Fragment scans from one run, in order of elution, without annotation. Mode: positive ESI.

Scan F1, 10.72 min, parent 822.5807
226.9541,63
467.3206,28
496.3370,26
583.3943,23
764.1958,46
764.5342,40
764.8796,28
765.1990,21
799.8834,27
819.5561,24
819.8227,26
820.0685,30
820.3150,21
822.5800,999

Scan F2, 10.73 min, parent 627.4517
117.0931,360
226.9546,286
331.2133,306
371.2463,309
380.2524,434
389.2569,801
409.2744,539
438.2926,527
447.2991,999
467.3165,457
496.3376,478
505.3376,709
563.3827,636
621.4243,726

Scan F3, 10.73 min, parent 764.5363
158.9670,22
216.9252,20
226.9546,52
496.3365,17
621.4233,12
628.7727,15
629.1050,17
679.4708,13
744.8580,19
745.1848,22
745.5258,19
761.2841,12
761.5225,15
764.5366,999

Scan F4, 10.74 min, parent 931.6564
117.0921,10
157.1219,10
158.9674,8
175.1348,8
226.9544,41
362.9341,8
447.3012,10
505.3371,12
563.3848,8
621.4209,12
679.4653,10
737.5211,11
796.5550,10
931.6563,999

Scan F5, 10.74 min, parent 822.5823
226.9552,55
409.2722,19
420.8920,17
438.2954,18
467.3188,19
496.3373,22
764.2000,50
764.5359,75
764.8727,46
765.2017,22
819.5639,22
819.8113,18
820.0630,29
822.5788,999

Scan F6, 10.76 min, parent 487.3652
90.9784,87
129.9865,31
158.9666,136
216.9257,29
226.9547,80
487.3666,999

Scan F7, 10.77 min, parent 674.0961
129.9888,96
158.9652,87
197.9806,62
226.9550,186
265.9671,221
628.7682,821
629.1031,999
629.4360,616
629.7739,269
648.1069,71
648.4506,142
648.7850,111
672.1245,565
672.4572,659

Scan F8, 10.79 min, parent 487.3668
80.9488,26
90.9780,60
129.9885,49
135.0054,18
158.9676,136
216.9265,37
226.9535,82
485.3729,31
487.3665,999

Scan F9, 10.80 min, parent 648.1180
158.9671,18
226.9559,19
337.1092,55
438.2934,14
628.6649,15
628.7695,999
628.8568,14
628.9824,19
629.1036,878
629.4382,476
629.7732,155
630.1063,38
630.4507,19
648.1175,436

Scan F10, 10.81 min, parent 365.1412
90.9780,999
129.9914,41
158.9665,676
226.9543,362
365.1398,425

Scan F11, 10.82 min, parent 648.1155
158.9648,18
226.9552,40
337.1086,59
338.1143,15
371.2469,15
409.2698,15
447.2996,16
628.6718,15
628.7682,702
629.1035,688
629.4370,359
629.7719,148
630.1034,36
648.1162,999

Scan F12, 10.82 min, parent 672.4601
129.9900,134
158.9671,223
226.9548,377
265.9639,233
628.7725,652
629.1035,610
629.4381,331
629.7756,131
647.4478,102
648.1160,921
648.4516,999
648.7899,417
649.1169,253
672.4553,959

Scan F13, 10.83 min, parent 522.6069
129.9911,38
216.9261,23
519.3339,38
519.8457,64
520.3317,23
520.5912,86
522.6038,999

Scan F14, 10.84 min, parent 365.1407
90.9778,999
129.9887,48
158.9660,559
226.9549,180
365.1414,263

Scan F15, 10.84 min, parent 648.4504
226.9541,11
337.1087,25
389.2529,9
438.2947,12
447.2964,11
467.3164,8
496.8417,9
505.3439,9
628.7676,225
629.1025,192
629.4385,108
629.7747,42
630.1071,12
648.4507,999

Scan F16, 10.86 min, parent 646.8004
226.9551,187
337.1098,224
351.2391,88
380.2545,85
389.2577,120
409.2738,81
438.2912,114
447.2987,120
467.3133,101
505.3439,92
621.4251,125
628.7705,999
629.1041,799
629.4397,270

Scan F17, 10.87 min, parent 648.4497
226.9549,9
337.1105,19
389.2533,6
409.2748,9
438.2926,7
447.2986,11
467.3111,6
505.3409,6
563.3802,7
628.7687,60
629.1015,67
629.4371,34
629.7736,14
648.4499,999

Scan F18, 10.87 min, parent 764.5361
158.9662,7
216.9249,9
226.9545,38
409.2721,12
438.2941,9
467.3149,12
496.3352,10
525.3535,8
679.4658,9
737.5029,8
740.8445,15
741.1776,20
762.9214,8
764.5370,999

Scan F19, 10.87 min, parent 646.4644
337.1079,197
380.2488,285
389.2570,274
409.2702,329
438.2961,322
447.2996,470
467.3117,195
467.8198,205
505.3391,432
525.3608,226
563.3820,199
621.4239,439
628.7685,999
629.1055,952

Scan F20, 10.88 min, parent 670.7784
158.9669,56
226.9539,143
265.9654,82
628.7729,43
629.1022,52
629.4399,44
647.4445,56
647.7827,44
648.1169,823
648.4498,999
648.7838,638
649.1201,305
649.4539,92
651.7035,40

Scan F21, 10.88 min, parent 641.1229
117.0916,127
129.9900,141
226.9549,209
351.2355,147
380.2520,180
389.2592,138
409.2722,284
438.2946,218
447.2944,182
467.3146,228
638.0996,891
638.4375,999
638.7684,607
639.1055,288

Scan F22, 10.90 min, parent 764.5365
158.9671,10
216.9270,12
226.9542,29
380.2512,8
409.2732,11
438.2923,12
467.3160,10
496.3340,10
525.3574,11
737.5125,10
740.8374,9
741.1702,12
741.5103,11
764.5370,999

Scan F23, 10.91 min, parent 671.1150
129.9894,18
158.9683,28
226.9539,66
265.9662,67
647.4504,27
647.7800,43
648.1164,942
648.4509,999
648.7861,632
649.1204,275
649.4550,97
649.7833,32
651.6974,18
667.7047,20

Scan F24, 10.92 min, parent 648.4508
380.2526,5
389.2562,7
409.2743,6
438.2942,6
447.2973,8
505.3402,5
563.3832,6
621.4243,7
628.7742,6
648.4508,999

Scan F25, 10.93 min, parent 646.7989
117.0912,474
380.2527,568
389.2559,911
409.2728,697
409.7730,421
438.2935,856
447.2976,999
467.3114,765
467.8159,458
496.3352,651
505.3395,840
525.3590,535
563.3835,764
621.4219,926

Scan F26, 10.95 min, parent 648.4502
389.2556,5
409.2732,5
447.2974,8
467.3156,5
505.3403,5
563.3821,5
621.4254,6
648.4503,999

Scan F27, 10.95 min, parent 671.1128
158.9652,11
226.9540,33
265.9666,27
647.4410,13
647.7769,15
648.1166,922
648.4509,999
648.5494,11
648.7847,642
649.1204,340
649.4523,96
649.7875,26
667.6992,11
667.9483,21

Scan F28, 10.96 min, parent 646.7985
380.2502,514
389.2570,888
409.2725,659
409.7754,385
438.2939,687
447.2970,999
467.3128,706
496.3341,572
505.3409,668
525.3571,387
554.3798,355
563.3819,648
564.3859,365
621.4232,907

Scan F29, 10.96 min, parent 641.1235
351.2298,423
380.2513,658
389.2564,743
409.2731,883
438.2948,999
438.7941,438
447.2965,702
467.3156,798
467.8163,437
496.3369,583
525.3595,520
638.0986,902
638.4349,878
638.7703,515

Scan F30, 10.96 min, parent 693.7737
158.9657,72
216.9263,174
218.9237,61
226.9541,322
265.9629,68
648.1156,999
648.4505,950
648.7850,617
649.1215,373
649.4525,121
691.4745,361
691.7308,73
691.8047,393
692.1403,231

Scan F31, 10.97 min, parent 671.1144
129.9884,11
158.9667,15
226.9545,26
265.9653,19
648.1165,942
648.4504,999
648.7849,672
649.1194,309
649.4546,112
649.7905,26
667.6990,14
667.7984,12
667.9483,17
668.1274,13

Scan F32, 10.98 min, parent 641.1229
117.0919,517
313.2041,413
351.2276,463
380.2513,758
389.2541,709
409.2737,999
438.2925,950
438.7930,376
447.2973,932
467.3155,742
467.8180,464
496.3362,556
638.0978,556
638.4352,503

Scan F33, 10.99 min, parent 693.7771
158.9659,102
216.9263,92
218.9234,52
226.9542,244
648.1152,999
648.4517,961
648.7850,565
649.1207,274
649.4477,110
691.4732,311
691.7287,71
691.8038,293
691.9815,61
692.1398,286

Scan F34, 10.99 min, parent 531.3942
90.9788,143
129.9876,27
158.9671,135
226.9554,96
529.3765,17
529.4106,16
531.3940,999

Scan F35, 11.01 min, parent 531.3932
90.9779,74
129.9864,27
158.9666,135
217.0866,22
226.9554,107
531.3921,999

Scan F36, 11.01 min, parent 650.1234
648.1155,928
648.4499,999

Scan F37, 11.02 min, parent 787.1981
226.9538,197
648.1194,45
648.7786,45
764.2028,885
764.5364,999
764.8702,699
765.2071,416
765.5390,175
765.8740,52
783.5433,138
783.8829,153
784.2095,135
784.5482,75
785.5554,151

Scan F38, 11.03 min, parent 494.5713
85.1016,23
90.9784,108
158.9662,324
184.8938,16
226.9545,171
242.2903,17
270.3197,19
492.5529,82
494.5706,999

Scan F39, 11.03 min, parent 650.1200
648.1157,928
648.4500,999

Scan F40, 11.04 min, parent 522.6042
158.9686,36
226.9563,20
252.8800,24
270.3150,25
519.3365,31
519.8297,22
520.5939,60
522.6039,999

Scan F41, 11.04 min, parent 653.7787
158.9663,81
226.9545,253
243.9417,66
337.1096,293
338.1096,82
649.1204,82
649.7924,115
650.1252,279
650.4554,167
651.4534,645
651.7040,999
651.9539,745
652.2021,380
653.7739,113

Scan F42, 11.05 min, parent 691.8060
158.9662,75
216.9250,81
226.9545,192
648.1158,999
648.4505,961
648.7855,464
649.1194,250
649.4526,85
667.4669,142
667.7964,141
689.4594,77
689.7019,61
689.9562,60
691.8043,375

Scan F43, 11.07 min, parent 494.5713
90.9777,115
158.9665,202
226.9538,220
242.2875,25
270.3243,28
492.5548,106
494.5722,999

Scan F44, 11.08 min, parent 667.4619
158.9656,46
226.9536,104
438.2906,12
648.1156,999
648.4490,988
648.7838,556
649.1169,195
649.4526,65
649.7888,11
651.4602,11
651.9547,14
664.4747,45
665.4729,13
667.4626,740

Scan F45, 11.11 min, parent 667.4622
90.9779,14
158.9667,31
226.9538,63
380.2516,11
409.2726,11
648.1153,484
648.4493,475
648.7844,248
649.1189,106
649.4518,27
651.4545,11
664.4746,33
665.9614,21
667.4620,999

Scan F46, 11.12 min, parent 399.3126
85.9995,36
129.9904,256
197.9761,38
399.3122,999

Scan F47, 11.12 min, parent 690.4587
158.9662,72
216.9248,73
226.9554,246
648.1163,336
648.4484,405
648.7827,152
649.1152,75
666.7905,108
667.1222,120
667.4621,999
667.7958,979
668.1309,632
668.4661,295
668.7968,97

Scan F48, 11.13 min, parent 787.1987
226.9541,251
764.1990,728
764.5354,999
764.8699,749
765.2065,367
765.5405,195
765.8752,73
783.5460,345
783.7251,75
783.8820,452
784.2137,287
784.5469,241
784.8732,82
785.5582,300

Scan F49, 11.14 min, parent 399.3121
85.9985,56
90.9779,49
129.9894,218
158.9668,44
265.9643,61
397.2915,34
399.3128,999

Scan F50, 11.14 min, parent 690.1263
158.9647,48
216.9237,56
226.9547,185
352.9060,27
648.1102,52
648.4548,90
648.7870,44
666.7946,32
667.1230,53
667.4613,849
667.7955,999
668.1313,720
668.4623,305
668.7994,93

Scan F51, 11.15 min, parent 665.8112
90.9784,151
158.9670,298
226.9538,595
265.9647,114
380.2477,119
409.2718,188
438.2894,178
447.2975,143
467.3177,127
563.3853,126
648.1147,999
648.4500,706
648.7865,260
663.4724,741

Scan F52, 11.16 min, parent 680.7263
216.9263,66
226.9544,124
337.1094,118
365.1409,178
657.4514,72
658.1177,97
666.2086,79
667.6935,65
677.4747,95
678.4625,183
678.7039,140
678.9508,172
679.2076,104
680.7220,999

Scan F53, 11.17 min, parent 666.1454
158.9667,253
226.9542,725
389.2545,241
409.2686,190
438.2946,282
447.2969,270
496.3340,202
505.3382,194
621.4280,209
648.1152,779
648.4470,512
648.7839,201
663.4688,999
664.4749,224

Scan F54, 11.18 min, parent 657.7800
175.1365,142
226.9530,199
380.2473,127
389.2567,163
409.2740,241
438.2932,306
438.7943,134
447.2981,246
467.3148,255
467.8119,146
496.3361,163
505.3336,150
525.3586,137
657.7841,999

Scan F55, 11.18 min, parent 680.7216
135.0059,106
226.9532,155
270.9784,92
337.1102,204
365.1406,291
366.1455,94
657.4458,79
657.7787,84
677.4852,138
678.4573,153
678.7036,145
678.9466,107
679.1931,73
680.7258,999

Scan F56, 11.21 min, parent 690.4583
216.9237,21
226.9541,41
265.9634,12
666.7863,15
667.1222,22
667.2719,11
667.3514,18
667.4622,919
667.5677,12
667.7973,999
668.1320,693
668.4672,309
668.7996,116
669.1321,37

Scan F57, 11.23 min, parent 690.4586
158.9661,11
226.9541,27
667.1284,12
667.4623,929
667.5654,11
667.7963,999
667.9729,11
668.1313,691
668.2124,11
668.4659,331
668.7997,125
669.1367,40
687.1455,10

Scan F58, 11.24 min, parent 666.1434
158.9659,339
226.9526,553
389.2545,516
409.2704,421
438.2919,519
447.2970,581
467.3132,443
467.8138,336
496.3363,411
505.3377,507
563.3839,313
621.4204,413
663.4711,999
664.4772,314

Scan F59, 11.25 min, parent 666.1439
226.9542,703
380.2528,415
389.2543,450
409.2715,599
438.2930,572
447.2960,753
467.3145,505
496.3337,566
505.3398,463
525.3564,407
563.3804,530
621.4278,528
663.4727,999
664.4728,487

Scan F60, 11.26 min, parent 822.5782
158.9669,29
226.9536,107
265.9674,57
362.9299,21
430.9172,20
438.2970,20
667.4656,49
667.7953,39
764.1921,34
764.5242,42
764.8677,31
820.0565,23
820.3155,22
822.5781,999

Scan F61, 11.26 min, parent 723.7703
158.9663,65
216.9248,47
226.9540,211
265.9656,68
667.4622,999
667.7979,979
668.1307,564
668.4664,391
668.8027,73
675.5039,74
693.2233,38
704.2203,80
704.4613,37
721.5077,55

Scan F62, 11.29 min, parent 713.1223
226.9527,46
265.9666,47
667.4614,999
667.7980,992
668.1306,753
668.4669,320
668.8058,99
687.1476,57
709.4969,45
709.9971,58
710.4935,54
710.8153,198
711.1521,320
711.4853,215

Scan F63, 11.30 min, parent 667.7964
667.1225,6
667.4618,889
667.6390,6
667.7965,999
668.1309,662

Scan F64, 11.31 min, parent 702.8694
90.9780,71
158.9662,224
226.9538,999
227.9566,43
265.9649,65
294.9399,68
362.9303,124
430.9167,94
667.4630,164
667.7977,183
668.0711,24
668.1299,141
668.4720,56
699.4832,34

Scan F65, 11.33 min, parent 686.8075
226.9550,16
667.4623,999
667.7970,957
667.9595,10
668.0178,11
668.1326,505
668.4671,235
668.8012,65
669.1338,10
686.8087,92

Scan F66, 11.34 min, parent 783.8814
158.9652,32
226.9538,97
265.9632,42
304.9754,26
667.4634,61
667.7975,41
764.1973,90
764.5357,105
764.8717,76
765.2086,37
779.8597,19
780.2070,57
780.5322,45
783.8818,999

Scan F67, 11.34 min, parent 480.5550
256.3038,27
437.2762,75
480.5547,999

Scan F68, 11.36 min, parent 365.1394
90.9776,999
92.9823,37
129.9877,42
158.9663,763
226.9541,262
365.1398,352

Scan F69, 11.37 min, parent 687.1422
667.4623,999
667.5980,13
667.7962,983
668.0378,16
668.1317,512
668.4650,204
668.8004,81
669.1329,13
671.1934,10
685.4418,186
687.1434,288

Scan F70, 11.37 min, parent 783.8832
226.9529,66
265.9650,47
467.3176,22
667.4523,19
667.7856,34
668.1346,26
764.2021,54
764.5323,63
764.8737,28
765.2046,22
779.8778,19
780.2067,49
780.5297,42
783.8813,999

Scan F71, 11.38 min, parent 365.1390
90.9771,999
129.9884,82
158.9659,516
161.0198,45
226.9537,203
363.2237,34
365.1392,209

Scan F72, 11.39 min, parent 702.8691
90.9782,73
158.9663,235
226.9543,999
227.9588,54
265.9644,59
294.9410,73
362.9303,153
667.4605,110
667.7943,133
668.1306,96
668.4594,40
676.7935,42
677.1274,46
677.4624,57

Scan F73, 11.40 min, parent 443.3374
129.9897,115
158.9664,32
179.0695,36
315.0942,36
441.3193,58
443.3395,999

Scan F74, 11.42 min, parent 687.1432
158.9679,9
226.9521,9
409.2692,9
438.7872,9
667.4609,588
667.5529,9
667.7955,578
668.1299,343
668.4643,146
668.7991,33
671.2030,11
679.4588,9
685.4365,74
687.1435,999

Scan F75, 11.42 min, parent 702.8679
90.9795,64
158.9649,264
226.9537,999
227.9574,58
265.9623,41
294.9376,70
362.9273,152
430.9154,60
667.4617,92
667.7990,51
668.1347,64
676.7918,47
677.4750,55
700.4701,43

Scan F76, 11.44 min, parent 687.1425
226.9536,8
409.2696,7
438.2914,7
467.3137,6
467.8132,6
667.4616,203
667.7955,192
668.1317,97
668.4637,37
668.8017,15
671.2001,7
679.4655,6
685.4391,18
687.1434,999

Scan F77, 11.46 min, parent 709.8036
226.9520,50
667.4616,142
667.7962,117
668.1309,55
686.4741,42
686.8083,999
687.1423,991
687.4784,716
687.8100,332
688.1478,135
707.4890,191
707.7230,96
707.9732,72
708.2339,47

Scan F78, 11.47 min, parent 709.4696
226.9540,38
265.9653,36
667.4646,58
667.7948,68
668.1306,32
686.1356,32
686.8088,915
687.1433,999
687.4781,630
687.8112,336
688.1457,138
706.4863,32
707.4866,120
707.7239,63

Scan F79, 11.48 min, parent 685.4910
409.2720,301
438.2919,180
447.2964,224
467.3108,243
496.3373,154
496.8346,144
563.3788,134
667.4623,999
667.7968,887
668.1266,480
679.4661,193
681.9605,191
682.2095,194
682.4572,292

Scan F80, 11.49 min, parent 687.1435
409.2701,6
438.2910,6
447.2952,5
467.3140,7
496.3356,5
563.3796,5
621.4246,5
667.4615,28
667.7969,26
668.1312,16
668.4660,7
679.4630,6
685.4516,5
687.1433,999

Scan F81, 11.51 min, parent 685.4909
380.2478,375
409.2677,565
438.2939,403
447.2969,574
467.3114,375
496.3357,413
563.3793,409
621.4258,386
667.4622,891
667.7932,999
668.1298,397
679.4655,388
682.2058,462
682.4553,414

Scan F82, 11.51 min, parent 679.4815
365.1410,436
380.2524,518
409.2700,577
438.2915,598
438.7968,429
447.2980,504
467.3142,451
467.8114,288
496.3374,508
525.3539,382
676.7919,858
677.1312,999
677.4625,590
677.8002,286

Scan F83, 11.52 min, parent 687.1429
447.2946,5
467.3121,6
667.4620,10
667.7921,9
668.1255,6
687.1429,999

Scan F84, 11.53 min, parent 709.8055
226.9542,15
265.9656,13
686.8085,928
687.1440,999
687.4782,696
687.8109,349
688.1472,137
688.4796,46
696.7115,13
706.4862,13
707.4901,56
707.7239,44
707.9706,45
708.2294,20

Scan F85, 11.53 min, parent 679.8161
365.1385,345
380.2480,615
389.2543,511
409.2714,999
438.2911,891
447.2973,544
467.3139,929
467.8172,532
496.3364,709
525.3556,422
554.3768,344
676.7945,557
677.1300,635
677.4635,650

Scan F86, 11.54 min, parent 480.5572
228.2707,30
343.2277,25
437.2733,62
478.5412,38
480.5541,999

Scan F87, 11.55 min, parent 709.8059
226.9521,11
686.4819,10
686.8083,907
686.9460,12
687.1429,999
687.4773,657
687.8120,336
688.1472,130
688.4792,43
688.8184,10
706.4942,11
707.4850,41
707.7252,36
707.9757,22

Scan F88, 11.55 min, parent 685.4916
380.2494,772
389.2545,726
409.2694,880
438.2908,999
438.7932,558
447.2968,713
467.3121,877
496.3345,631
505.3408,664
525.3526,631
563.3804,579
621.4250,683
667.4682,838
679.4639,901

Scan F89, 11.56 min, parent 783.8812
226.9558,20
265.9619,17
467.3133,10
496.3319,11
525.3541,10
686.8148,14
764.5297,13
764.7796,12
764.8613,15
765.1964,13
765.5283,13
780.2027,18
780.5283,13
783.8804,999

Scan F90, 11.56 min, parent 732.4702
158.9662,53
226.9545,233
265.9635,43
686.8084,934
687.1433,999
687.4775,622
687.8140,282
688.1415,105
688.4807,45
729.7344,56
729.9839,58
730.1649,186
730.4946,226
730.8322,209

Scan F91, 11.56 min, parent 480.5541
129.9885,29
158.9653,23
270.3136,26
437.2647,39
478.5391,61
480.5555,999

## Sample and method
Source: Homo sapiens
Acquired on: impact
Material: feces
Clinical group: healthy
Extract: methanol-water (1:1)
Method: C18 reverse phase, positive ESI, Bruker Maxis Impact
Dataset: SEED Grants - - Fecal
Keywords: GNPS, SEED Grants, Metabolomics, Fecal
